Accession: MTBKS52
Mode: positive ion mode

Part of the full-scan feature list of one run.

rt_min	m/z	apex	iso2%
3.82	338.546	2.6e1	-
3.82	925.133	1.4e1	-
3.82	598.155	1.2e1	-
3.83	608.105	5.2e1	-
3.83	924.141	1.4e1	-
3.85	619.117	1.3e1	-
3.85	115.967	1.2e1	-
3.86	676.068	1.1e1	-
3.86	632.065	9.3e0	-
3.86	727.205	4.8e1	-
3.86	406.167	3.8e1	-
3.86	317.529	1.0e1	-
3.87	408.180	2.1e1	-
3.87	169.978	1.0e1	-
3.88	635.065	4.8e1	-
3.88	600.613	1.0e1	-
3.89	599.604	1.4e1	-
3.91	548.149	2.9e1	-
3.91	568.538	2.3e1	-
3.91	1199.227	1.6e1	-
3.92	592.111	2.6e1	-
3.92	304.004	9.1e0	-
3.92	723.091	2.3e1	-
3.92	445.121	1.7e1	-
3.92	115.967	1.4e1	-
3.93	411.193	3.3e1	-
3.93	385.128	1.2e1	-
3.94	112.016	9.8e0	-
3.95	1274.231	3.7e1	-
3.95	627.157	1.9e1	-
3.96	515.139	4.7e1	-
3.96	609.141	2.5e1	-
3.97	100.508	1.3e1	-
3.97	179.071	9.1e0	-
3.98	128.954	5.0e1	-
3.98	787.211	2.2e1	-
3.98	110.019	1.2e1	-
3.98	145.932	1.0e1	-
3.99	325.146	1.7e1	-
4.00	422.160	2.3e1	-
4.00	158.005	1.3e1	-
4.00	177.053	1.1e1	-
4.02	581.154	5.0e1	-
4.02	596.170	2.4e1	-
4.03	112.960	1.1e1	-
4.03	171.996	1.8e1	-
4.04	337.053	3.4e1	-
4.04	653.303	2.6e1	-
4.04	111.022	2.5e1	-
4.04	110.018	9.9e0	-
4.05	141.962	3.3e1	-
4.05	660.807	1.1e1	-
4.06	437.234	3.5e1	-
4.07	114.973	1.2e1	-
4.07	561.036	1.0e1	-
4.08	591.604	3.4e1	-
4.08	1746.357	3.4e1	-
4.08	618.564	2.4e1	-
4.08	708.053	1.5e1	-
4.08	901.643	1.2e1	-
4.08	1185.236	4.4e1	-
4.08	310.040	2.9e1	-
4.08	445.115	2.4e1	-
4.08	667.084	2.3e1	-
4.08	1715.441	1.6e1	-
4.08	1281.177	1.1e1	-
4.09	592.107	4.9e1	-
4.09	603.112	2.9e1	-
4.09	259.197	2.3e1	-
4.09	659.090	2.2e1	-
4.10	581.147	1.8e1	-
4.11	733.053	1.7e1	-
4.11	1521.289	1.5e1	-
4.11	787.592	1.4e1	-
4.11	1520.257	1.2e1	-
4.11	528.029	1.0e1	-
4.11	709.059	9.3e0	-
4.12	434.017	5.0e1	-
4.12	304.167	1.1e1	-
4.13	158.002	9.1e0	-
4.14	375.125	1.7e1	-
4.14	472.084	1.1e1	-
4.15	151.040	3.5e1	-
4.15	465.106	1.1e1	-
4.15	100.510	9.1e0	-
4.18	664.078	3.9e1	-
4.18	1183.239	3.0e1	-
4.18	1129.298	2.7e1	-
4.18	330.548	2.1e1	-
4.19	1151.279	4.9e1	-
4.19	593.121	2.2e1	-
4.19	618.565	1.6e1	-
4.19	331.546	1.5e1	-
4.19	139.023	1.0e1	-
4.19	115.970	1.0e1	-
4.21	112.017	1.4e1	-
4.22	186.956	2.7e1	-
4.24	655.189	3.5e1	-
4.24	617.157	2.0e1	-
4.24	156.977	9.2e0	-
4.24	114.973	1.0e1	-
4.25	757.214	1.9e1	-
4.25	177.057	1.6e1	-
4.27	111.984	1.7e1	-
4.28	611.165	2.3e1	-
4.28	110.020	1.1e1	-
4.30	169.978	1.0e1	-
4.30	145.932	9.1e0	-
4.30	651.087	3.9e1	-
4.30	633.110	1.8e1	-
4.30	647.080	1.5e1	-
4.30	171.994	9.1e0	-
4.31	598.003	2.4e1	-
4.31	636.239	2.1e1	-
4.32	159.966	1.2e1	-
4.33	112.017	1.2e1	-
4.35	141.961	4.5e1	-
4.35	186.961	3.3e1	-
4.36	115.966	1.6e1	-
4.36	158.004	1.3e1	-
4.36	593.148	1.2e1	-
4.37	112.960	1.2e1	-
4.38	111.982	2.2e1	-
4.40	525.288	2.3e1	-
4.40	159.963	1.0e1	-
4.41	105.035	2.7e1	-
4.41	472.036	1.3e1	-
4.42	842.130	2.0e1	-
4.43	810.190	2.8e1	-
4.43	1464.311	2.6e1	-
4.44	340.051	2.1e1	-
4.44	464.133	1.9e1	-
4.44	1305.270	1.7e1	-
4.44	665.083	1.6e1	-
4.45	802.203	1.5e1	-
4.46	102.014	1.0e1	-
4.48	804.435	1.6e1	-
4.48	737.409	1.0e1	-
4.49	114.970	1.6e1	-
4.49	248.977	1.1e1	-
4.50	737.072	3.2e1	-
4.50	365.089	1.5e1	-
4.51	155.038	1.4e1	-
4.52	736.743	1.3e1	-
4.53	771.228	2.2e1	-
4.53	145.932	1.1e1	-
4.54	801.224	4.3e1	-
4.55	564.358	2.6e1	-
4.55	565.153	2.5e1	-
4.55	777.086	2.4e1	-
4.55	705.129	1.9e1	-
4.56	577.151	2.4e1	-
4.57	686.154	1.6e1	-
4.57	115.966	1.6e1	-
4.58	186.960	3.3e1	-
4.58	182.976	1.1e1	-
4.60	112.017	1.8e1	-
4.61	580.172	4.7e1	-
4.63	111.984	2.2e1	-
4.63	163.136	1.6e1	-
4.64	145.932	1.6e1	-
4.64	130.006	1.0e1	-
4.64	481.234	9.1e0	-
4.67	639.149	5.3e1	-
4.67	137.060	1.7e1	-
4.67	764.090	1.5e1	-
4.67	110.019	1.1e1	-
4.68	538.222	4.3e1	-
4.68	691.141	1.8e1	-
4.68	114.971	1.1e1	-
4.68	593.155	4.5e1	-
4.68	613.346	1.2e1	-
4.70	595.168	3.6e1	-
4.70	158.006	1.5e1	-
4.70	683.154	9.1e0	-
4.71	158.001	1.3e1	-
4.72	289.991	2.8e1	-
4.72	375.005	2.0e1	-
4.73	577.151	2.6e1	-
4.73	305.984	1.7e1	-
4.74	448.099	9.1e0	-
4.75	655.178	1.3e1	-
4.75	159.966	1.1e1	-
4.76	171.993	1.3e1	-
4.77	112.960	1.2e1	-
4.78	339.078	4.5e1	-
4.78	479.122	2.4e1	-
4.78	115.966	1.5e1	-
4.79	625.176	2.2e1	-
4.80	787.203	1.5e1	-
4.82	143.961	9.1e0	-
4.83	577.160	3.6e1	-
4.83	145.936	1.3e1	-
4.83	110.018	1.1e1	-
4.83	130.010	1.0e1	-
4.84	578.151	9.2e0	-
4.85	159.960	1.3e1	-
4.86	679.088	3.2e1	-
4.86	827.663	2.7e1	-
4.87	678.087	4.1e1	-
